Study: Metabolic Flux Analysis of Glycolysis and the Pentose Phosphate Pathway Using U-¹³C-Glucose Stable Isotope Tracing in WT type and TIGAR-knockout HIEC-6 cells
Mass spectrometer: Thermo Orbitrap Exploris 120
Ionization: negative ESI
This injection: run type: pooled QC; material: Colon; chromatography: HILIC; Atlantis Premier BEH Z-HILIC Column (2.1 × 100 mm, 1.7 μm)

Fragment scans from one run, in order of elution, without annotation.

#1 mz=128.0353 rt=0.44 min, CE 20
```text
101.9390; 5
123.1597; 5
128.0354; 100
```

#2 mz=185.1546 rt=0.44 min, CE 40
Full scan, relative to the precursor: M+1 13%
```text
118.9923; 1
185.1546; 100
```

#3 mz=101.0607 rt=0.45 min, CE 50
```text
75.0793; 3
89.9153; 3
101.0610; 100
```

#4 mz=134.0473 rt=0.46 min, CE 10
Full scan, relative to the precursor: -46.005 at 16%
```text
66.0097; 3
134.0473; 100
```

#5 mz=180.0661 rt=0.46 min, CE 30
```text
95.9311; 89
116.4747; 81
134.7216; 100
```

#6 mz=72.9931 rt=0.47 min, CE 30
```text
64.0893; 52
65.8857; 48
72.9933; 100
```

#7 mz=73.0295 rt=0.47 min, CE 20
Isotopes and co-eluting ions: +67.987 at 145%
```text
50.1738; 100
```

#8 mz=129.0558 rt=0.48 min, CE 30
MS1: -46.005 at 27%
```text
57.8727; 14
77.3450; 11
129.0561; 100
```

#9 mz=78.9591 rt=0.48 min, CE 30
```text
78.2092; 11
78.9189; 82
78.9593; 32
79.0176; 100
```

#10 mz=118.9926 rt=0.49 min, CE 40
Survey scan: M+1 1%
```text
60.9753; 8
65.0145; 6
66.0098; 57
68.0606; 7
76.9701; 100
92.0132; 18
92.0263; 7
93.0209; 9
94.9805; 28
101.0069; 14
101.9240; 71
118.9929; 100
```

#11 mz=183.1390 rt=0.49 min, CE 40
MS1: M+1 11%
```text
123.0085; 1
183.1390; 100
```

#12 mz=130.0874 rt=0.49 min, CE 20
```text
58.9827; 4
59.8497; 4
65.1409; 4
66.5285; 3
130.0873; 100
```

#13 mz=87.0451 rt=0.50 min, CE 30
```text
74.9859; 13
77.6825; 12
78.8253; 10
87.0452; 100
```

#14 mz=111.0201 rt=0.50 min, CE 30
```text
50.0199; 18
111.0202; 100
```

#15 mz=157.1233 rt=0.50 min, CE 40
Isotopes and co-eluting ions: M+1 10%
```text
157.1235; 100
```

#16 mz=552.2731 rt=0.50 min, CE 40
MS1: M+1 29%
```text
59.0139; 18
78.9591; 57
96.9698; 2
140.0121; 30
152.9957; 4
196.0384; 14
201.0724; 13
202.0788; 39
203.0866; 44
214.0493; 2
224.0709; 3
229.1968; 6
242.0438; 22
253.2176; 6
283.2434; 44
327.2333; 100
552.2725; 17
```

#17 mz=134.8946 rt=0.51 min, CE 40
```text
66.0097; 2
93.0204; 1
99.9256; 4
108.0313; 1
134.8945; 100
```

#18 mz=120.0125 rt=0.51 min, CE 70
```text
61.9884; 28
65.9115; 4
66.0098; 37
93.0207; 100
```

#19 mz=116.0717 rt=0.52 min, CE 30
```text
99.9258; 100
116.0718; 41
```

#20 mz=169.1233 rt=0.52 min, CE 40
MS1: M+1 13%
```text
118.1074; 1
169.1232; 100
```

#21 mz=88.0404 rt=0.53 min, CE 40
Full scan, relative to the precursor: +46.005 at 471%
```text
83.3133; 13
88.0403; 100
```

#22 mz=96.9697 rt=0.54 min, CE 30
```text
78.9594; 100
96.9697; 41
```

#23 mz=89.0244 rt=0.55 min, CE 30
```text
50.2838; 7
89.0244; 100
```

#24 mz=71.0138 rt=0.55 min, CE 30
```text
51.8352; 32
71.0141; 100
```

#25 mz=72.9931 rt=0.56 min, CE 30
```text
72.9931; 2
73.0295; 100
```

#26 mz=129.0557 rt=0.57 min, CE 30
```text
70.4680; 15
95.2648; 20
129.0557; 100
```

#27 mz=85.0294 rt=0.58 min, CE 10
```text
57.9936; 20
85.0297; 100
```

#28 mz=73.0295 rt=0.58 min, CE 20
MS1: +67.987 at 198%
```text
58.3152; 91
59.7487; 98
69.7883; 100
```

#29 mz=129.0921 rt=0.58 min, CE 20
```text
50.1006; 75
65.2215; 95
84.0301; 76
109.8956; 100
```

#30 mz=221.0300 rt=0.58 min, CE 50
```text
59.0140; 5
145.8776; 3
178.9846; 10
201.0715; 29
202.0788; 100
203.0868; 98
221.0308; 5
```

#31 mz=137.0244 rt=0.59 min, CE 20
```text
93.0460; 60
137.0246; 100
```

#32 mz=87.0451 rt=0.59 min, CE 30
```text
51.0463; 17
54.0348; 13
57.9278; 15
60.0619; 14
61.9320; 14
63.9483; 13
64.9268; 17
65.0129; 13
80.9736; 13
87.0453; 100
```

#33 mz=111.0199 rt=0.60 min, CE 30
```text
110.9758; 42
111.0113; 19
111.0202; 100
111.0291; 18
```

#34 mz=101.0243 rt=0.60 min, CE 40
```text
59.0138; 100
```

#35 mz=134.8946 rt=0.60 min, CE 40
```text
66.0098; 2
93.0206; 1
99.9258; 5
108.0315; 1
134.8947; 100
```

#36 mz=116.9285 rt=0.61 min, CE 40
```text
66.0097; 3
90.0097; 18
100.9260; 100
```

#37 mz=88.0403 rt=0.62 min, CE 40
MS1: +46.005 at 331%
```text
59.8852; 16
77.1309; 16
88.0406; 100
```

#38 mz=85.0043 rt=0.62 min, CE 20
```text
83.5623; 100
```

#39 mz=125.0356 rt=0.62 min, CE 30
```text
110.9953; 12
125.0354; 100
```

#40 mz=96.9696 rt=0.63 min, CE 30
```text
78.9592; 100
89.9488; 29
96.9693; 74
```

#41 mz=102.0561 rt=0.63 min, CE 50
```text
61.9885; 100
90.0070; 67
102.0564; 100
```

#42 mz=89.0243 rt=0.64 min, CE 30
```text
55.0566; 7
60.9093; 7
69.7775; 9
89.0244; 100
```

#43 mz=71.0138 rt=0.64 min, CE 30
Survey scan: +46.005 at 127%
```text
58.7020; 27
59.1369; 26
71.0140; 100
```

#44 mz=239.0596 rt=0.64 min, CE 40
```text
59.0139; 8
61.9885; 4
74.9908; 6
91.0221; 10
93.0019; 3
116.9286; 32
142.9259; 6
149.0101; 4
176.8955; 6
194.9061; 24
201.0725; 12
202.0788; 38
203.0868; 36
206.9974; 2
220.9020; 3
223.0000; 3
223.0286; 100
223.0568; 3
```

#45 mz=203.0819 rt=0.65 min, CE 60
```text
59.0139; 28
181.2114; 9
201.0719; 100
```

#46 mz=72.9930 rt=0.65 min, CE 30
```text
73.0295; 100
```

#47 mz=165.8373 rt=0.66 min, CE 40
```text
79.9576; 6
124.1022; 3
165.8376; 100
```

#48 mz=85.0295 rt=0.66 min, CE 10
```text
52.9115; 10
57.9934; 16
85.0296; 100
```

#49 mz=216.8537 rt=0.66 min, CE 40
```text
59.0139; 80
61.9884; 33
99.9263; 3
116.9286; 80
170.8879; 11
174.9927; 29
199.8514; 100
201.0711; 25
202.0788; 97
203.0868; 99
216.8542; 76
```

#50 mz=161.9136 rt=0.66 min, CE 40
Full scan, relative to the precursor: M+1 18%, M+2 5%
```text
99.9261; 3
115.9208; 100
117.9287; 25
143.9258; 5
161.9141; 21
```

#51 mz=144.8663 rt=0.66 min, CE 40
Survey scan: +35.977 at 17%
```text
66.0097; 20
70.0861; 3
71.0503; 5
93.9303; 3
118.0162; 6
144.8664; 100
```

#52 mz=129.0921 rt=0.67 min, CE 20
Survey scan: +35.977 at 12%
```text
53.6001; 90
67.6569; 100
69.7072; 88
74.7561; 89
87.0342; 83
91.4871; 87
```

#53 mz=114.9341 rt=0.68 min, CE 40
```text
71.0140; 1
84.9385; 4
86.9536; 1
97.9313; 22
99.9258; 5
108.9290; 1
114.9341; 100
```

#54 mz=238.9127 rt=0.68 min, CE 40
```text
59.0138; 7
61.9885; 4
74.9909; 9
91.0220; 8
93.0017; 3
116.9287; 30
142.9250; 8
149.0099; 4
176.8960; 4
194.9059; 25
201.0714; 10
202.0788; 38
203.0871; 34
206.9972; 2
220.9026; 5
222.9997; 2
223.0285; 100
238.9134; 5
```

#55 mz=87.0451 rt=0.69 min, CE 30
```text
72.7013; 12
80.1724; 13
87.0451; 100
```

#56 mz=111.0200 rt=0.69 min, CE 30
```text
56.9001; 11
68.0257; 12
91.9978; 11
111.0203; 100
```

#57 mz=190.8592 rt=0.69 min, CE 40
```text
59.0139; 2
61.9885; 9
131.9723; 3
144.8666; 100
190.8599; 6
```

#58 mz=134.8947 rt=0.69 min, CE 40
```text
66.0098; 2
93.0207; 1
99.9258; 5
108.0317; 1
134.8948; 100
```

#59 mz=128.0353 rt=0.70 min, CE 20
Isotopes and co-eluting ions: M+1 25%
```text
57.8882; 5
80.9949; 6
84.0362; 5
128.0354; 100
```

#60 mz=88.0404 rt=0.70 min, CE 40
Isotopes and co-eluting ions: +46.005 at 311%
```text
72.3530; 18
88.0405; 100
```

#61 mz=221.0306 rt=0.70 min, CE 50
```text
61.9886; 11
138.9102; 3
156.9217; 8
178.9841; 8
201.0716; 31
202.0788; 100
202.9769; 4
203.0871; 90
221.0308; 4
```

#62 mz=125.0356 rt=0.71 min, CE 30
```text
59.0138; 34
83.0454; 34
125.0352; 100
```

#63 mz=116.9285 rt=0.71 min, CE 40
```text
90.0098; 15
100.9259; 100
```

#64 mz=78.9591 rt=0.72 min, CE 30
```text
59.2000; 44
78.9593; 100
```

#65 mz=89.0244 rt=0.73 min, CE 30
```text
83.1885; 7
89.0244; 100
```

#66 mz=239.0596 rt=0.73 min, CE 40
```text
59.0140; 7
61.9887; 3
74.9908; 7
91.0222; 10
93.0015; 3
116.9288; 29
142.9256; 7
149.0105; 5
176.8961; 4
194.9062; 22
201.0716; 8
202.0788; 31
203.0870; 31
206.9974; 3
220.9033; 2
223.0287; 100
223.0570; 3
```

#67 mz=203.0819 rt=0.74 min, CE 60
```text
59.0140; 30
94.0135; 9
111.0199; 10
201.0719; 100
```

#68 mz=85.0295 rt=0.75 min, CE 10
```text
55.8531; 8
57.3535; 8
79.3032; 8
85.0296; 100
```

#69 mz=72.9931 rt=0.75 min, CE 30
```text
72.9931; 2
73.0295; 100
```

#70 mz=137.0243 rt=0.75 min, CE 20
```text
93.0346; 65
137.0243; 100
```

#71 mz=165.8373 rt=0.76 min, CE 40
```text
60.9075; 2
79.9574; 6
80.9167; 2
165.8374; 100
```

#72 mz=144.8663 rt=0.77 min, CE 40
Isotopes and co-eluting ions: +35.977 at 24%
```text
66.0097; 18
118.0163; 7
144.8664; 100
```

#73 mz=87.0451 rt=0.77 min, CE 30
```text
61.3488; 15
78.4486; 12
78.6099; 16
80.5759; 14
87.0449; 100
```

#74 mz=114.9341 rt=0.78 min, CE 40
```text
51.9777; 1
71.0137; 1
71.0502; 1
84.9388; 3
86.9541; 1
97.9314; 22
99.9259; 5
105.1412; 1
114.9342; 100
```
